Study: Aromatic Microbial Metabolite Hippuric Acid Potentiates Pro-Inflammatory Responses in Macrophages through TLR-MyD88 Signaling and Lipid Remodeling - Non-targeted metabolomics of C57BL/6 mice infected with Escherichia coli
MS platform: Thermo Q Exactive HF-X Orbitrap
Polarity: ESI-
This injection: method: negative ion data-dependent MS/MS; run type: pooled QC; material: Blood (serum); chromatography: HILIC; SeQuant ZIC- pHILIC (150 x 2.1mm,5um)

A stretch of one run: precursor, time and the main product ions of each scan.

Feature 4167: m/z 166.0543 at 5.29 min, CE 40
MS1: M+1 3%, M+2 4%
81.9532;999|153.0067;420|81.9613;150|68.9955;56|123.0085;50|79.9570;49|82.9606;45

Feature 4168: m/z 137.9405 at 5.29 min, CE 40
108.0216;999|111.9379;209|137.9409;118

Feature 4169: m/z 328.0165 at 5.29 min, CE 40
116.9286;999|99.9259;47

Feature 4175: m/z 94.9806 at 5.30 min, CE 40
77.9696;999

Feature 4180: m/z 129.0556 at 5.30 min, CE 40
87.2198;999|90.1501;918|111.2545;907|50.7414;838|75.2977;822|51.7201;741

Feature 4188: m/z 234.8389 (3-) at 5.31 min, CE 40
220.1470;999|115.9207;665|100.9336;601|190.8489;593|198.9704;294|75.0087;212|85.0295;146|208.8598;120|99.0089;88|113.0242;84|99.9256;64|216.8615;62|168.9599;52|57.0343;40|217.0712;38|116.9284;37|178.1001;33|177.0922;31|156.8950;30

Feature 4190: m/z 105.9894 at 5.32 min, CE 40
78.9591;999|59.9963;766

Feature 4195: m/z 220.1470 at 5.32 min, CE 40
220.1476;999|205.1235;301|148.0531;70|99.9258;17|55.0362;12|158.0812;12|177.1299;11|109.9338;11|116.0511;10|115.9211;9

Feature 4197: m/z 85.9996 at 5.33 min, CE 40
85.9997;999|61.3825;71|57.2447;64

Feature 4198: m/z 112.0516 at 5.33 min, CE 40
112.0517;999|104.4664;80|53.0671;76|62.4378;72|50.3495;71

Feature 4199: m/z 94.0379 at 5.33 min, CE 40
94.0379;999|76.9700;167|66.0348;34|66.0429;26|75.9900;16

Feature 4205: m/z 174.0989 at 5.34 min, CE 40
156.0755;999|174.0990;696|75.0128;337|111.0823;106|98.0786;48

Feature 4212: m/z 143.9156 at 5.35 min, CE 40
99.9261;999|117.5554;272|115.2372;270|112.7805;266|119.2992;241|58.0921;231|67.4890;231|126.6466;225

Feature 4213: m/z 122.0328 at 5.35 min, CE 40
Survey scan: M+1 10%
122.0328;999|109.5700;682|98.1862;591|70.8491;564|102.6864;559

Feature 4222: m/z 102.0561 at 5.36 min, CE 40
102.0559;999|73.0294;748

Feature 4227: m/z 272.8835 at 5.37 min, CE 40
116.9286;999|272.8838;304|99.9258;33

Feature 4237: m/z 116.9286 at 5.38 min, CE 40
100.9258;999|61.1239;46

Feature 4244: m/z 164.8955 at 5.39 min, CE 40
148.0486;999|164.8957;547|149.0096;390|72.0091;236|73.0124;75|104.0586;75|121.0295;74|147.8925;41|147.0453;39|74.9907;37|92.0585;31

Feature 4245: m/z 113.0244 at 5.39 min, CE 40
68.9958;999|52.7148;35

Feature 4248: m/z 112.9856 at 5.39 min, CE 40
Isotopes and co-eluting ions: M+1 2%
68.9958;999|112.9857;34

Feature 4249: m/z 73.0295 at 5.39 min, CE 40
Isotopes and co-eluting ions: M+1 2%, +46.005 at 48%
73.0295;999|72.9931;18

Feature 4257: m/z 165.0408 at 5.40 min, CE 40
148.0486;999|149.0096;367|72.0091;256|73.0125;82|104.0586;73|121.0293;70|165.0418;69|147.0454;50|147.8935;43|74.9908;40

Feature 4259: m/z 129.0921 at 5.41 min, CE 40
129.0921;999|100.1121;170|122.1460;149

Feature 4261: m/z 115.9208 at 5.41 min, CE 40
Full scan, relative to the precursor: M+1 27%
115.9207;999|99.9258;416|74.0247;25

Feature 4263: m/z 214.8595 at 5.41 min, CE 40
197.8569;999|214.8596;777|114.9341;362|116.9285;333|126.9299;74

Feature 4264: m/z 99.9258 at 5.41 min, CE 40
99.9258;999|58.0297;34|88.4641;18|70.7958;16|50.6286;16|52.7655;16|50.6826;13

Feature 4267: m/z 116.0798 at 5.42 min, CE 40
99.9258;999|74.0248;31

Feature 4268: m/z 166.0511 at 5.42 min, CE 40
166.0543;999|79.9574;608|80.9653;41

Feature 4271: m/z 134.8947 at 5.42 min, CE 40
134.8947;999|99.9257;64|92.0252;33|61.0933;16|69.8839;15|55.0184;14

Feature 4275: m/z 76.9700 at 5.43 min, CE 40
76.9701;999|59.9672;29|59.9853;9|61.9641;6

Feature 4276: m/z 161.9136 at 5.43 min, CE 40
115.9207;999|161.9134;139|144.8912;41

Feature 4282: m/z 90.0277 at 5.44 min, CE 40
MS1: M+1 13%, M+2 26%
90.0277;999|74.9909;116|70.0162;64

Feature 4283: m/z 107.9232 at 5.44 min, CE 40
99.9259;999|100.9261;61

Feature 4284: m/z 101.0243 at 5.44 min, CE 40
71.0743;999

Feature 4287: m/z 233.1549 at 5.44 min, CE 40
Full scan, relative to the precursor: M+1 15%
233.1549;999|214.9146;46|113.9261;41|98.9396;28|173.0264;24|205.1603;20|101.0050;17|105.9730;12|95.9181;12

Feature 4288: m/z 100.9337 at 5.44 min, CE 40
100.9336;999|57.0343;187

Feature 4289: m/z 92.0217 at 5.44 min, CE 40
75.9902;999|74.9909;234|75.9942;148|92.0217;111|60.9668;89|59.9672;71|88.9313;54|54.0310;48

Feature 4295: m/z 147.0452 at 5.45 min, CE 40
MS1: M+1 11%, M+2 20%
147.0454;999|56.6726;303|64.9499;294|56.0288;283|51.3907;282|61.4872;274|51.1844;262

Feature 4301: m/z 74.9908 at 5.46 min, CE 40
74.9908;999|59.9671;802|72.9931;253|53.5612;48|50.8963;43

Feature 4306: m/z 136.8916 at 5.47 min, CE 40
136.8918;999|99.9259;48|93.0346;47|65.0016;35|117.0159;25

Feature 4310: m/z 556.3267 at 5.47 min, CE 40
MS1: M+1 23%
304.2358;999|286.9991;935|426.6613;910|498.5103;879|199.7612;875|275.2163;860|153.1832;824|275.2535;822

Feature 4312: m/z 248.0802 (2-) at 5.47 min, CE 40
248.0807;999|184.0018;781|115.9205;175|100.9334;151|184.5044;111|116.9287;98|176.9941;96|164.0725;85|212.9500;68|191.0082;59|151.0394;53|99.9257;47|444.0338;46|200.2960;44|92.2455;37|61.4377;35|76.0120;35|70.0232;31

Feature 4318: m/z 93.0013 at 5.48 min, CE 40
65.0396;999|74.9908;904|76.9876;525|73.0115;266

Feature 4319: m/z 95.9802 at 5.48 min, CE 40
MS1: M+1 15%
77.9696;999|95.9806;323

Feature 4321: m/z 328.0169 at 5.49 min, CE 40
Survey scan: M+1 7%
116.9285;999|99.9257;45

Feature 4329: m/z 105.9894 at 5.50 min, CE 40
59.9964;999|78.9590;840|69.5283;115|83.4496;110|57.4874;102|54.5157;99|75.9497;92

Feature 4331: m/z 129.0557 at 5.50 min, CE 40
65.7370;999|104.6988;873|56.2893;823|66.6930;778|55.3502;747

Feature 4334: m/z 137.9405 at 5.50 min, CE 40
108.0216;999|111.9371;205|137.9404;109|100.0817;39

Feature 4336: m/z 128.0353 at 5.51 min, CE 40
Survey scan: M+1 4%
128.0352;999|113.4698;110|97.3663;85|60.0422;81|62.8654;79|68.3961;75

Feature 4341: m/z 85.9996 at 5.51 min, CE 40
85.9996;999|75.4998;70|75.6147;67|51.3694;55

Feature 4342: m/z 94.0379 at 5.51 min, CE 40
94.0379;999|76.9701;157|66.0348;66|66.0430;28|86.9161;17

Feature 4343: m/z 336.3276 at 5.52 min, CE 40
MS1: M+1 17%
336.3275;999|115.9208;293|100.9335;222|116.9286;150|274.8819;101|318.8869;76|124.9907;73|304.2471;65|230.1856;57|99.9259;49|89.9008;48|117.9283;46|95.0819;45

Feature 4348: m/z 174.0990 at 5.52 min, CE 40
156.0755;999|174.0990;687|75.0128;323|111.0823;127|98.0789;57

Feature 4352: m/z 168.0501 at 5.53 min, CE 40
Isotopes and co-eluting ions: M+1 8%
168.0495;999|81.9531;664|153.0069;248|81.9611;110|82.9608;37|68.9958;31|123.0088;29|79.9571;26

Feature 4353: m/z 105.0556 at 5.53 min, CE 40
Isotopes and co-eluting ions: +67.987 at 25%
52.8230;999|102.0879;950|74.8243;921|72.5987;894|66.0612;866|52.8458;850

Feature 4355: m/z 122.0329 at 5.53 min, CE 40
122.0329;999|94.0378;777|66.0348;753|99.0485;739|72.0696;648

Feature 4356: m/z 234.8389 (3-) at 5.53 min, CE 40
220.1470;999|190.8490;645|115.9207;576|100.9336;458|198.9707;248|75.0087;156|208.8601;149|85.0295;128|99.0087;116|99.9258;66|113.0242;63|216.8615;58|168.9601;47|116.9284;39|177.0923;37|156.8947;34|178.1000;33

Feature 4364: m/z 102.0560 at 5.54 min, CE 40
102.0558;999|73.0293;826|55.0334;193

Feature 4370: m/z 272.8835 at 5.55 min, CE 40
116.9286;999|272.8837;332|254.8731;39|99.9256;38

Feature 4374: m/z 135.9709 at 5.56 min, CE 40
109.9420;999|135.9710;284|131.1073;32

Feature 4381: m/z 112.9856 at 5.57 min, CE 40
68.9958;999|94.3594;44|72.8924;42

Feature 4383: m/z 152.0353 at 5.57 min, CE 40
152.0352;999|122.0374;337|110.0721;58|137.0200;45|79.9573;32

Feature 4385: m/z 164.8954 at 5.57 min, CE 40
148.0486;999|164.8956;557|149.0095;354|72.0091;236|104.0587;77|121.0295;72|73.0124;70|147.0454;38|92.0587;36|74.9907;34|147.8932;34
